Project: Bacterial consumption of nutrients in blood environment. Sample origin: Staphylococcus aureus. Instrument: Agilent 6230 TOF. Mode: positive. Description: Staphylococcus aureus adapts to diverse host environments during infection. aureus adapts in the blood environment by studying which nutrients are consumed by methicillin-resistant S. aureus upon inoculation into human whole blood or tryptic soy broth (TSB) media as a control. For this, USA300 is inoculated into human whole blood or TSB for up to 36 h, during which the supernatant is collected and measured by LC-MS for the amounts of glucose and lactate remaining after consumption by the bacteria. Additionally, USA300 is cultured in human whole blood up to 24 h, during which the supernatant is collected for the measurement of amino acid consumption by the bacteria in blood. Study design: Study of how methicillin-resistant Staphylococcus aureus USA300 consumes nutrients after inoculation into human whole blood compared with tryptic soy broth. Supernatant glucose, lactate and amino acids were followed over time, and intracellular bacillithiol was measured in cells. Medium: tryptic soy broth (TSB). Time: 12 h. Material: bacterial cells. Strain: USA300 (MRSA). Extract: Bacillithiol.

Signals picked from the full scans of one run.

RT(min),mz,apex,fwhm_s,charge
4.90,743.479,5.8e3,56,-
4.92,190.049,4.4e4,64,-
4.92,372.252,1.3e4,23,1
4.92,247.223,8.4e3,13,-
4.94,207.066,1.5e4,45,-
4.94,200.241,1.5e4,12,-
4.94,284.336,9.9e3,14,-
4.94,143.072,8.4e3,88,-
4.94,408.194,7.4e3,55,-
4.94,393.300,6.1e3,12,-
4.94,132.052,6.1e3,73,-
4.94,337.127,5.5e3,19,-
4.95,202.221,4.6e4,17,1
4.95,149.021,2.3e4,64,-
4.95,358.240,1.3e4,10,-
4.95,144.173,9.4e3,184,-
4.95,340.253,8.6e3,17,-
4.95,365.195,6.9e3,16,-
4.97,302.312,4.3e4,14,1
4.97,396.333,1.3e4,14,-
4.97,520.345,9.9e3,145,-
4.97,408.322,7.3e3,31,-
4.97,286.247,7.0e3,13,-
4.97,522.320,6.2e3,63,-
4.97,381.196,5.6e3,6,-
4.99,138.054,3.3e4,109,-
4.99,125.060,2.7e4,79,-
4.99,103.130,1.7e4,108,-
4.99,133.131,1.2e4,32,-
4.99,344.232,1.0e4,28,-
4.99,184.097,8.1e3,26,-
4.99,216.928,6.2e3,51,-
4.99,359.242,6.0e3,24,-
4.99,431.174,5.6e3,39,-
5.00,230.253,2.8e4,14,-
5.00,598.378,1.4e4,16,1
5.00,280.145,6.1e3,39,-
5.02,130.088,6.2e3,43,-
5.02,319.247,5.8e3,46,-
5.02,267.160,5.6e3,11,-
5.04,80.049,4.0e4,134,-
5.04,132.004,3.5e4,63,-
5.04,173.033,3.3e4,66,-
5.04,406.336,2.7e4,66,-
5.04,288.296,2.4e4,18,1
5.04,412.153,1.7e4,65,1
5.04,206.194,5.5e3,14,-
5.05,574.293,1.7e4,14,1
5.05,421.242,1.4e4,171,-
5.05,310.207,8.6e3,104,-
5.05,256.304,7.1e3,4,-
5.05,316.231,7.0e3,59,-
5.05,372.131,5.9e3,55,-
5.05,588.556,5.8e3,56,-
5.05,488.358,5.6e3,8,-
5.07,108.042,3.6e4,106,-
5.07,104.107,1.6e4,66,-
5.07,314.239,1.2e4,16,-
5.07,322.198,9.3e3,26,-
5.07,327.210,6.1e3,30,-
5.09,155.069,2.1e4,93,-
5.09,309.140,9.8e3,11,-
5.09,418.050,8.5e3,83,-
5.09,726.467,6.9e3,117,-
5.09,381.140,6.6e3,75,-
5.09,450.186,6.4e3,8,-
5.10,106.082,3.1e4,39,-
5.10,371.125,2.2e4,65,-
5.10,596.274,2.2e4,13,1
5.10,326.155,1.1e4,7,-
5.10,497.227,8.9e3,63,-
5.10,318.247,6.7e3,6,-
5.10,325.233,6.6e3,14,-
5.10,327.204,6.1e3,6,-
5.10,451.218,5.9e3,25,-
5.12,150.129,3.9e4,235,-
5.12,215.127,1.1e4,11,-
5.12,473.350,8.9e3,235,-
5.12,419.165,6.8e3,5,-
5.14,210.112,1.9e4,11,-
5.14,325.096,1.5e4,7,-
5.14,257.119,1.3e4,10,-
5.14,193.099,1.2e4,73,-
5.14,211.113,8.8e3,10,-
5.14,364.186,6.8e3,11,-
5.14,640.281,5.7e3,5,-
5.15,263.186,1.2e4,8,-
5.15,225.149,9.1e3,7,-
5.15,235.148,6.4e3,16,-
5.15,260.174,5.9e3,31,-
5.17,228.142,1.5e4,47,-
5.17,393.216,1.4e4,48,-
5.17,83.054,9.6e3,47,-
5.17,191.143,7.0e3,7,-
5.19,198.124,1.6e4,100,-
5.19,192.176,1.3e4,18,-
5.19,61.046,1.2e4,20,-
5.19,242.256,9.2e3,14,-
5.19,569.316,9.2e3,13,-
5.19,148.125,9.0e3,19,-
5.19,264.197,6.0e3,29,-
5.20,142.094,1.0e4,55,-
5.20,418.265,8.1e3,24,-
5.20,401.213,6.9e3,25,-
5.20,524.382,6.4e3,107,-
5.22,548.361,4.4e4,10,2
5.22,559.523,4.1e4,60,1
5.22,144.167,9.6e3,8,-
5.22,562.247,7.2e3,57,-
5.22,365.202,6.5e3,6,-
5.22,123.971,5.8e3,89,-
5.22,337.129,5.8e3,11,-
5.24,1073.715,1.2e4,8,1
5.24,210.117,1.2e4,16,-
5.24,203.158,8.3e3,12,-
5.24,407.339,7.9e3,67,-
5.24,178.127,7.9e3,5,-
5.24,436.215,7.4e3,33,-
5.24,232.210,6.6e3,7,-
5.25,537.400,2.7e4,60,1
5.25,318.306,1.3e4,7,-
5.25,403.210,7.6e3,89,-
5.25,318.244,6.8e3,9,-
5.25,178.157,6.8e3,5,-
5.25,107.048,6.7e3,84,-
5.25,425.192,6.4e3,12,-
5.25,479.280,5.8e3,25,-
5.27,339.214,2.7e4,8,-
5.27,183.189,1.6e4,11,-
5.27,97.023,1.3e4,88,-
5.27,229.141,9.3e3,7,-
5.27,188.074,8.7e3,9,-
5.27,769.305,6.6e3,17,-
5.27,250.183,6.1e3,7,-
5.27,444.265,5.8e3,6,-
5.27,508.238,5.5e3,16,-
5.27,554.308,5.5e3,9,-
5.29,247.132,2.8e4,4,-
5.29,447.174,1.4e4,36,-
5.29,116.120,8.3e3,9,-
5.29,258.042,7.5e3,98,-
5.29,330.068,7.3e3,4,-
5.29,408.321,6.8e3,4,-
5.29,497.245,6.7e3,14,-
5.29,336.320,5.6e3,24,-
5.29,476.308,5.6e3,4,-
5.30,453.229,3.8e4,7,1
5.30,246.248,2.6e4,8,-
5.30,168.103,2.5e4,88,-
5.30,210.056,1.2e4,6,-
5.30,334.188,8.5e3,10,-
5.30,437.240,8.2e3,10,-
5.30,679.441,6.7e3,45,-
5.32,348.165,3.8e4,6,-
5.32,490.226,1.8e4,234,-
5.32,226.149,1.7e4,7,-
5.32,212.135,1.4e4,10,-
5.32,496.117,1.4e4,5,-
5.32,388.997,1.1e4,9,-
5.32,444.337,9.1e3,29,-
5.32,451.310,8.1e3,45,-
5.32,367.014,6.9e3,7,-
5.32,539.326,6.4e3,43,-
5.32,302.125,6.1e3,14,-
5.34,488.212,1.4e4,8,-
5.34,331.039,1.1e4,9,-
5.34,372.263,7.8e3,18,-
5.34,665.429,7.6e3,52,-
5.34,502.301,6.7e3,5,-
5.35,218.195,3.6e4,6,1
5.35,189.141,1.7e4,9,-
5.35,565.374,8.4e3,10,-
5.35,595.378,7.0e3,10,-
5.35,188.129,5.5e3,11,-
5.37,595.114,2.8e4,7,1
5.37,859.188,2.8e4,5,1
5.37,182.193,2.2e4,7,-
5.37,881.169,2.1e4,5,-
5.37,617.096,1.9e4,7,-
5.37,481.274,1.8e4,6,-
5.37,903.151,1.3e4,5,-
5.37,157.172,1.1e4,10,-
5.37,837.211,9.5e3,4,-
5.37,925.132,7.8e3,4,-
5.39,256.052,4.8e4,11,1
5.39,493.023,3.0e4,8,-
5.39,482.279,1.7e4,11,-
5.39,639.077,1.4e4,8,-
5.39,460.293,1.2e4,7,-
5.39,483.273,8.1e3,4,-
5.39,245.192,6.9e3,6,-
5.39,200.150,6.2e3,4,-
5.39,284.201,6.0e3,5,-
5.39,495.020,5.6e3,5,-
5.40,219.118,3.2e4,6,-
5.40,464.076,2.5e4,5,-
5.40,442.094,2.0e4,5,-
5.40,478.297,1.6e4,10,1
5.40,260.264,9.3e3,7,-
5.40,57.070,8.3e3,60,-
5.40,444.342,8.2e3,14,-
5.40,538.379,7.9e3,5,-
5.40,344.243,6.7e3,5,-
5.40,61.028,6.4e3,8,-
5.40,61.052,6.2e3,9,-
5.40,596.382,5.8e3,6,-
5.42,486.057,1.8e4,4,-
5.42,218.109,1.4e4,8,-
5.42,226.220,1.4e4,8,-
5.42,257.118,1.0e4,6,-
5.42,588.456,9.6e3,5,-
5.42,184.092,9.5e3,12,-
5.42,792.606,9.4e3,6,-
5.42,418.259,8.7e3,7,-
5.42,165.058,8.4e3,4,-
5.42,211.118,7.6e3,4,-
5.42,496.309,7.2e3,5,-
5.42,248.076,6.9e3,4,-
5.42,242.140,6.7e3,6,-
5.42,300.210,6.5e3,35,-
5.42,388.259,6.1e3,59,-
5.44,362.261,1.2e4,4,-
5.44,624.344,1.0e4,225,-
5.44,381.223,7.8e3,17,-
5.44,235.146,7.1e3,17,-
5.44,524.383,5.6e3,16,-
5.44,736.544,5.6e3,12,-
5.44,540.334,5.6e3,10,-
5.45,349.143,1.7e4,9,-
5.45,204.176,1.5e4,7,-
5.45,195.120,1.4e4,16,-
5.45,334.247,1.4e4,8,-
5.45,322.193,1.2e4,32,-
5.45,162.147,9.6e3,62,-
5.45,296.147,7.8e3,5,-
5.45,184.173,7.4e3,12,-
5.45,337.148,6.3e3,14,-
5.45,924.015,6.0e3,250,-
5.47,480.237,3.8e4,11,1
5.47,794.550,3.7e4,7,1
5.47,590.404,3.4e4,7,1
5.47,218.215,2.5e4,6,-
5.47,598.328,2.4e4,11,1
5.47,553.999,2.4e4,9,-
5.47,370.217,2.1e4,4,-
5.47,646.511,2.1e4,7,1
5.47,170.157,2.1e4,11,-
5.47,206.143,2.0e4,7,-
5.47,537.541,1.9e4,11,1
5.47,709.016,1.8e4,8,-
5.47,220.159,1.6e4,13,-
5.47,214.159,1.6e4,6,-
5.47,515.447,1.5e4,5,-
5.47,327.214,1.3e4,10,-
5.47,491.292,1.2e4,6,-
5.47,544.317,1.2e4,8,-
5.47,620.303,1.0e4,6,-
5.47,831.062,1.0e4,4,2
5.47,842.052,9.7e3,6,-
5.47,384.354,9.5e3,10,-
5.47,745.344,9.1e3,15,-
5.47,687.035,8.7e3,6,-
5.47,462.221,8.7e3,7,-
5.47,753.551,8.5e3,6,-
5.47,670.352,7.4e3,6,-
5.47,774.537,7.3e3,13,-
5.47,546.405,6.8e3,10,-
5.47,868.626,6.7e3,5,-
5.47,513.279,5.5e3,4,-
5.49,532.018,3.3e4,8,-
5.49,492.271,2.9e4,8,1
5.49,219.041,2.8e4,10,-
5.49,498.251,2.3e4,12,1
5.49,665.054,2.1e4,7,-
5.49,236.056,1.8e4,10,-
5.49,742.562,1.4e4,5,-
5.49,654.064,1.3e4,5,-
5.49,365.178,1.2e4,5,-
5.49,565.568,1.2e4,7,-
5.49,820.071,1.0e4,4,-
5.49,731.572,9.7e3,4,-
5.49,508.427,8.6e3,4,-
5.49,488.054,8.4e3,5,-
5.49,521.264,8.0e3,10,-
5.49,668.633,7.1e3,8,-
5.49,533.274,6.7e3,6,-
5.49,835.573,6.6e3,6,-
5.49,743.064,6.0e3,4,-
5.49,556.462,5.8e3,4,-
5.50,146.982,4.4e4,6,-
5.50,156.029,4.0e4,6,-
5.50,289.072,3.4e4,4,-
5.50,341.230,1.8e4,8,-
5.50,131.963,1.4e4,4,-
5.50,269.110,1.3e4,13,-
5.50,576.555,1.3e4,5,-
5.50,204.093,1.1e4,6,-
5.50,372.155,1.1e4,6,-
5.50,197.058,1.0e4,4,-
5.50,245.105,8.9e3,7,-
5.50,311.054,8.1e3,6,-
5.50,199.089,7.4e3,4,-
5.50,664.460,5.6e3,16,-
5.52,202.128,4.2e4,6,1
5.52,116.035,4.0e4,7,-
5.52,358.987,3.7e4,14,1
5.52,471.112,3.4e4,15,1
5.52,104.053,2.7e4,7,-
5.52,133.032,2.2e4,7,-
5.52,316.216,1.5e4,6,-
5.52,316.124,1.4e4,5,-
5.52,870.574,9.2e3,8,-
5.52,456.076,7.3e3,10,-
5.52,419.044,7.3e3,12,-
5.52,400.014,6.0e3,6,-
5.54,332.138,2.0e4,4,-
5.54,244.232,1.7e4,11,-
5.54,303.093,1.2e4,4,-
5.54,296.142,1.2e4,7,-
5.54,402.218,9.3e3,7,-
5.55,524.051,2.1e4,4,-
5.55,424.356,6.9e3,8,-
5.55,208.181,6.7e3,4,-
5.55,418.267,6.1e3,7,-
5.57,347.051,3.6e4,5,-
5.57,144.176,2.8e4,8,-
5.57,369.033,2.7e4,5,-
5.57,370.223,1.7e4,5,-
5.57,546.033,1.4e4,4,-
5.57,69.069,1.2e4,8,-
5.57,116.117,8.4e3,8,-
5.57,234.106,7.6e3,4,-
5.57,185.116,7.5e3,8,-
5.57,538.396,6.6e3,6,-
5.57,715.089,6.6e3,5,-
5.57,328.207,6.5e3,5,-
5.57,87.056,5.8e3,20,-
5.59,205.066,3.5e4,7,-
5.59,196.103,2.6e4,7,-
5.59,538.066,2.1e4,4,-
5.59,560.048,1.7e4,4,-
5.59,147.108,1.5e4,5,-
5.59,332.229,1.4e4,8,-
5.59,400.299,9.9e3,8,-
5.59,120.106,9.9e3,14,-
5.59,560.526,7.8e3,6,-
5.59,410.200,6.7e3,5,-
5.59,319.144,6.7e3,22,-
5.59,149.020,6.7e3,5,-
5.60,424.165,1.2e4,8,-
5.60,172.121,8.7e3,20,-
5.60,272.133,7.9e3,8,-
5.60,115.086,5.9e3,4,-
5.60,237.135,5.7e3,5,-
5.62,230.112,4.5e4,8,-
5.62,231.121,2.6e4,8,-
5.62,270.167,1.6e4,7,-
5.62,258.175,1.4e4,5,-
5.62,236.216,1.1e4,6,-
5.62,215.118,1.0e4,8,-
5.62,379.196,8.8e3,30,-
5.62,125.104,7.4e3,6,-
5.62,425.182,6.9e3,19,-
5.64,161.112,3.7e4,5,-
5.64,241.125,2.6e4,25,1
5.64,252.118,2.0e4,7,-
5.64,427.298,1.7e4,7,-
5.64,217.157,1.4e4,10,-
5.64,497.219,1.0e4,22,-
5.64,504.290,1.0e4,6,-
5.64,374.258,7.7e3,8,-
5.64,302.206,6.5e3,4,-
5.64,246.210,6.2e3,4,-
5.65,261.144,3.2e4,6,-
5.65,240.154,2.7e4,6,-
5.65,196.136,1.5e4,6,-
5.65,230.215,1.4e4,8,-
5.65,388.244,1.2e4,10,-
5.65,342.246,9.8e3,8,-
5.65,606.358,7.9e3,8,-
5.67,339.086,2.9e4,13,-
5.67,530.101,1.9e4,8,-
5.67,625.609,1.8e4,11,2
5.67,112.050,1.8e4,7,-
5.67,186.020,1.6e4,9,-
5.67,56.050,1.6e4,19,-
5.67,541.093,1.5e4,10,2
5.67,636.599,1.5e4,12,2
5.67,397.225,9.1e3,68,-
5.67,810.512,7.5e3,7,-
5.67,614.290,7.5e3,6,-
5.67,805.631,7.3e3,7,-
5.67,142.121,5.7e3,16,-
5.69,574.064,4.7e4,14,1
5.69,194.121,4.4e4,26,-
5.69,210.226,2.5e4,7,-
5.69,202.183,2.0e4,8,-
5.69,228.099,1.7e4,7,-
5.69,721.115,1.5e4,10,2
5.69,743.097,1.4e4,12,-
